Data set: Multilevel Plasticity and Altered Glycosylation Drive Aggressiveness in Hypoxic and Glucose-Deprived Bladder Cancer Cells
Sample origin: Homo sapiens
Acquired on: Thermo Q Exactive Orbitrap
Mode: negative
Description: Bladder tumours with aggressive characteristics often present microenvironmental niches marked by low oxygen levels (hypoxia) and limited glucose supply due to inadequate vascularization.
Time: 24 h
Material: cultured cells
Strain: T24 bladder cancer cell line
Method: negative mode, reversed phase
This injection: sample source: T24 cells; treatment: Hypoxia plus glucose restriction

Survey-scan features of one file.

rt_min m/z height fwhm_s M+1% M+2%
8.11 161.8419 2.9e5 94 - -
8.11 722.5142 1.3e5 116 45 -
8.11 716.5263 9.6e4 119 - -
8.14 633.3547 2.4e5 5 - -
8.14 243.1971 1.6e5 7 - -
8.14 182.9799 9.1e4 53 - -
8.14 223.0287 8.9e4 12 - -
8.14 750.5827 7.1e4 115 - -
8.14 173.9573 4.8e4 79 - -
8.14 193.9595 4.6e4 37 - -
8.16 241.1815 1.1e5 8 - -
8.16 494.2543 7.6e4 13 - -
8.18 157.0235 5.8e5 27 - -
8.18 201.0324 5.6e4 13 - -
8.20 543.3438 1.6e5 5 - -
8.20 516.3255 1.1e5 7 - -
8.20 146.9712 5.8e4 76 - -
8.20 466.3313 5.2e4 8 - -
8.22 436.2848 3.8e5 7 25 -
8.22 255.8229 2.9e5 65 - -
8.22 169.8736 1.9e5 101 - -
8.22 182.9969 7.5e4 44 - -
8.22 257.2130 5.6e4 15 - -
8.22 173.8855 4.6e4 54 - -
8.25 182.9808 1.1e5 38 - -
8.25 700.5313 6.0e4 72 - -
8.25 226.9096 5.4e4 13 - -
8.25 272.9601 4.9e4 24 - -
8.27 247.1710 1.0e5 19 - -
8.27 129.0913 4.9e4 139 - -
8.27 308.9081 4.6e4 25 - -
8.27 127.0393 4.5e4 118 - -
8.27 187.1339 4.3e4 11 - -
8.29 257.8199 2.7e5 39 - -
8.29 554.3484 8.1e4 9 - -
8.31 524.3375 4.9e5 8 29 -
8.31 295.1308 3.3e5 5 - -
8.31 259.8170 9.8e4 74 - -
8.31 541.3272 6.0e4 7 - -
8.31 717.5302 4.8e4 21 - -
8.31 146.0240 4.7e4 96 - -
8.34 159.8691 2.4e5 85 - -
8.34 195.8108 1.5e5 29 - -
8.34 743.5463 7.0e4 68 - -
8.34 171.8882 6.5e4 62 - -
8.36 197.8079 1.7e5 32 - -
8.36 165.9395 1.0e5 209 - -
8.36 199.8051 9.1e4 35 - -
8.36 200.9048 5.5e4 62 - -
8.38 554.3274 4.0e5 5 - -
8.38 182.9852 2.2e5 12 - -
8.38 806.5858 1.2e5 156 - -
8.38 249.1498 9.7e4 5 - -
8.40 146.9612 5.0e5 5 - -
8.40 203.8463 1.2e5 166 - -
8.40 291.1613 1.0e5 11 - -
8.40 474.9649 9.4e4 13 - -
8.40 537.3694 8.5e4 9 - -
8.40 828.5798 7.9e4 134 - -
8.40 209.8705 7.0e4 47 - -
8.40 130.9566 4.6e4 104 - -
8.40 99.0078 4.6e4 120 - -
8.40 193.8394 4.4e4 39 - -
8.42 159.8447 2.2e5 44 - -
8.42 464.3162 1.1e5 8 - -
8.42 243.9565 4.5e4 9 - -
8.45 642.3803 1.7e5 4 - -
8.45 198.9076 1.4e5 99 - -
8.45 737.5404 1.0e5 161 - -
8.45 223.0287 7.8e4 5 - -
8.45 492.3114 5.9e4 7 - -
8.45 280.9838 5.7e4 11 - -
8.45 210.9923 4.3e4 12 - -
8.47 277.1454 5.9e5 7 - -
8.47 343.1714 1.3e5 7 - -
8.47 319.1925 5.8e4 12 - -
8.47 264.1614 5.2e4 11 - -
8.47 183.0136 4.5e4 9 - -
8.47 249.9055 4.4e4 39 - -
8.49 182.9817 1.0e5 57 - -
8.49 554.3485 1.0e5 7 - -
8.49 174.9495 7.6e4 31 - -
8.49 126.9044 4.7e4 76 - -
8.51 201.8495 2.9e5 187 - -
8.51 832.6031 4.3e4 76 - -
8.54 552.3693 2.2e5 9 37 -
8.54 592.3643 7.3e4 21 - -
8.54 462.3008 6.3e4 7 - -
8.56 271.2289 3.1e5 7 - -
8.56 277.1817 1.3e5 13 - -
8.58 197.9631 4.1e5 71 - -
8.58 173.9259 1.8e5 31 - -
8.58 297.2444 1.7e5 19 - -
8.58 183.0538 7.0e4 171 - -
8.58 103.9756 5.4e4 54 - -
8.58 580.3645 4.9e4 8 - -
8.60 182.9968 8.6e4 124 - -
8.60 114.0011 6.7e4 110 - -
8.60 762.5707 4.6e4 74 - -
8.63 329.2709 8.5e4 11 - -
